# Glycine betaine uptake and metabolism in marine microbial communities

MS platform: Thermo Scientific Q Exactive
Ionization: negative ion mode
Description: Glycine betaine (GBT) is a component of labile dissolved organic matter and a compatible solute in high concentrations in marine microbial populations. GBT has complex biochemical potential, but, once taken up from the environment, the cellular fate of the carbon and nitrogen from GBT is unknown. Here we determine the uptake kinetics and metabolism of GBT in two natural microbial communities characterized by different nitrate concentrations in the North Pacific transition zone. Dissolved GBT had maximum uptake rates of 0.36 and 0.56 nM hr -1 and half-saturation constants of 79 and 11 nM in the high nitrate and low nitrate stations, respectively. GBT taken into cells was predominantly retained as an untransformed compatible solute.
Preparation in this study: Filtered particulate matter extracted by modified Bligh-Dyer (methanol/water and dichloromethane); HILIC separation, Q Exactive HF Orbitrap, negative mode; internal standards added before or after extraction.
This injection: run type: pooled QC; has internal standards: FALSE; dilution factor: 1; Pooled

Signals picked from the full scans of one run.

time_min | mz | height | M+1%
9.64 | 129.055 | 9.3e4 | -
9.66 | 115.039 | 1.7e5 | -
9.66 | 213.073 | 1.5e5 | -
9.66 | 89.023 | 1.2e5 | -
9.66 | 111.019 | 1.0e5 | -
9.67 | 123.901 | 3.6e5 | -
9.67 | 215.074 | 1.7e5 | -
9.67 | 210.059 | 1.7e5 | -
9.69 | 98.024 | 3.5e5 | -
9.69 | 61.036 | 3.1e5 | -
9.69 | 103.998 | 9.8e4 | -
9.71 | 61.005 | 1.6e5 | -
9.71 | 80.010 | 1.4e5 | -
9.71 | 164.034 | 1.0e5 | -
9.71 | 121.099 | 9.9e4 | -
9.72 | 60.870 | 8.3e5 | -
9.72 | 61.017 | 7.9e5 | -
9.72 | 115.075 | 4.5e5 | -
9.72 | 78.918 | 2.4e5 | -
9.72 | 171.138 | 2.3e5 | -
9.72 | 197.807 | 1.9e5 | -
9.74 | 227.923 | 2.2e5 | -
9.74 | 61.010 | 2.1e5 | -
9.74 | 214.080 | 1.4e5 | -
9.74 | 132.983 | 1.2e5 | -
9.74 | 284.268 | 9.7e4 | -
9.75 | 182.031 | 1.5e5 | -
9.75 | 101.023 | 1.2e5 | -
9.75 | 100.003 | 1.1e5 | -
9.77 | 346.872 | 3.1e5 | -
9.77 | 162.959 | 1.5e5 | -
9.78 | 293.176 | 1.4e5 | -
9.81 | 61.027 | 2.9e5 | -
9.85 | 60.870 | 7.5e5 | -
9.85 | 289.070 | 3.1e5 | -
9.85 | 61.998 | 2.4e5 | -
9.85 | 60.978 | 1.8e5 | -
9.85 | 189.077 | 1.8e5 | -
9.86 | 101.023 | 1.2e5 | -
9.88 | 96.976 | 1.2e5 | -
9.89 | 65.013 | 8.6e5 | -
9.89 | 90.009 | 2.9e5 | -
9.89 | 100.039 | 1.6e5 | -
9.89 | 61.008 | 1.5e5 | -
9.89 | 199.170 | 1.4e5 | -
9.89 | 89.023 | 1.0e5 | -
9.91 | 114.935 | 2.7e5 | -
9.91 | 85.028 | 2.3e5 | -
9.91 | 72.008 | 1.5e5 | -
9.91 | 194.905 | 1.3e5 | -
9.92 | 129.018 | 7.3e5 | -
9.92 | 60.979 | 2.6e5 | -
9.92 | 61.036 | 2.1e5 | -
9.92 | 203.092 | 1.8e5 | -
9.92 | 280.905 | 1.1e5 | -
9.94 | 150.066 | 3.3e5 | -
9.94 | 61.005 | 3.1e5 | -
9.94 | 66.008 | 3.0e5 | -
9.94 | 65.997 | 2.2e5 | -
9.94 | 175.062 | 2.0e5 | -
9.94 | 138.066 | 1.6e5 | -
9.96 | 145.051 | 8.5e5 | -
9.96 | 92.024 | 5.9e5 | -
9.96 | 120.056 | 5.5e5 | -
9.96 | 130.040 | 5.0e5 | -
9.96 | 163.062 | 4.8e5 | -
9.96 | 148.051 | 4.6e5 | -
9.96 | 283.264 | 4.2e5 | -
9.96 | 186.078 | 4.2e5 | -
9.96 | 157.051 | 4.1e5 | -
9.96 | 68.013 | 4.0e5 | -
9.96 | 118.040 | 3.9e5 | -
9.96 | 133.051 | 3.7e5 | -
9.96 | 121.051 | 3.6e5 | -
9.96 | 136.051 | 3.6e5 | -
9.96 | 171.067 | 3.4e5 | -
9.96 | 122.035 | 2.8e5 | -
9.96 | 124.050 | 2.7e5 | -
9.96 | 198.078 | 2.1e5 | -
9.96 | 177.077 | 2.1e5 | -
9.96 | 93.008 | 1.8e5 | -
9.96 | 149.045 | 1.8e5 | -
9.96 | 144.056 | 1.8e5 | -
9.96 | 216.088 | 1.8e5 | -
9.96 | 137.035 | 1.5e5 | -
9.96 | 187.061 | 1.5e5 | -
9.96 | 116.024 | 1.4e5 | -
9.96 | 121.040 | 1.4e5 | -
9.96 | 97.040 | 1.3e5 | -
9.96 | 132.983 | 1.3e5 | -
9.96 | 161.045 | 1.3e5 | -
9.96 | 102.055 | 1.3e5 | -
9.99 | 61.017 | 5.8e5 | -
9.99 | 167.057 | 2.2e5 | -
9.99 | 162.959 | 1.1e5 | -
10.00 | 255.233 | 4.5e5 | -
10.00 | 180.957 | 2.9e5 | -
10.00 | 156.942 | 2.0e5 | -
10.00 | 157.011 | 1.0e5 | -
10.00 | 172.976 | 9.5e4 | -
